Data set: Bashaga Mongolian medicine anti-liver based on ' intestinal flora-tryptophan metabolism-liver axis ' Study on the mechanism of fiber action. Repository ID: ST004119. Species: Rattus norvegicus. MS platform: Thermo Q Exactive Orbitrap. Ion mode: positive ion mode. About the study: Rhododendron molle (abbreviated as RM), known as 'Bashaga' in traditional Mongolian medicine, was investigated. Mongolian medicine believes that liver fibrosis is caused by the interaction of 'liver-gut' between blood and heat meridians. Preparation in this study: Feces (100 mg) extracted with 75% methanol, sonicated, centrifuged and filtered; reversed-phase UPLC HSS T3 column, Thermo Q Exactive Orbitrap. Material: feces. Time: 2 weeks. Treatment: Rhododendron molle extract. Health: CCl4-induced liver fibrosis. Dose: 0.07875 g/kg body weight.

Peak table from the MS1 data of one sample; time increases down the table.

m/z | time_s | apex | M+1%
255.211 | 339 | 5.4e5 | -
839.509 | 339 | 5.4e5 | -
783.575 | 339 | 5.1e5 | -
239.179 | 339 | 5.1e5 | -
681.454 | 339 | 4.5e5 | -
513.355 | 339 | 3.9e5 | -
496.239 | 339 | 3.7e5 | -
519.331 | 339 | 3.5e5 | -
497.287 | 339 | 3.1e5 | -
129.070 | 339 | 2.8e5 | -
497.324 | 341 | 1.6e6 | 36
263.237 | 341 | 1.6e6 | -
299.258 | 341 | 1.4e6 | -
823.538 | 341 | 1.3e6 | 71
205.159 | 341 | 1.0e6 | -
797.077 | 341 | 9.6e5 | 112
223.169 | 341 | 8.3e5 | -
531.366 | 341 | 8.2e5 | -
117.070 | 341 | 7.1e5 | -
620.319 | 341 | 6.8e5 | -
171.117 | 341 | 6.5e5 | -
513.319 | 341 | 6.4e5 | -
533.345 | 341 | 6.0e5 | -
157.101 | 341 | 4.9e5 | -
155.107 | 341 | 3.2e5 | -
495.308 | 343 | 9.6e5 | -
487.341 | 343 | 7.4e5 | -
351.214 | 343 | 7.0e5 | -
387.290 | 343 | 5.2e5 | -
143.997 | 343 | 4.8e5 | -
464.319 | 343 | 4.5e5 | -
177.164 | 345 | 2.3e6 | -
158.154 | 345 | 1.3e6 | -
443.315 | 345 | 1.2e6 | -
317.247 | 345 | 1.1e6 | -
445.331 | 345 | 9.8e5 | 27
311.221 | 345 | 9.3e5 | -
154.005 | 345 | 7.0e5 | -
162.055 | 345 | 6.3e5 | -
445.294 | 345 | 4.1e5 | -
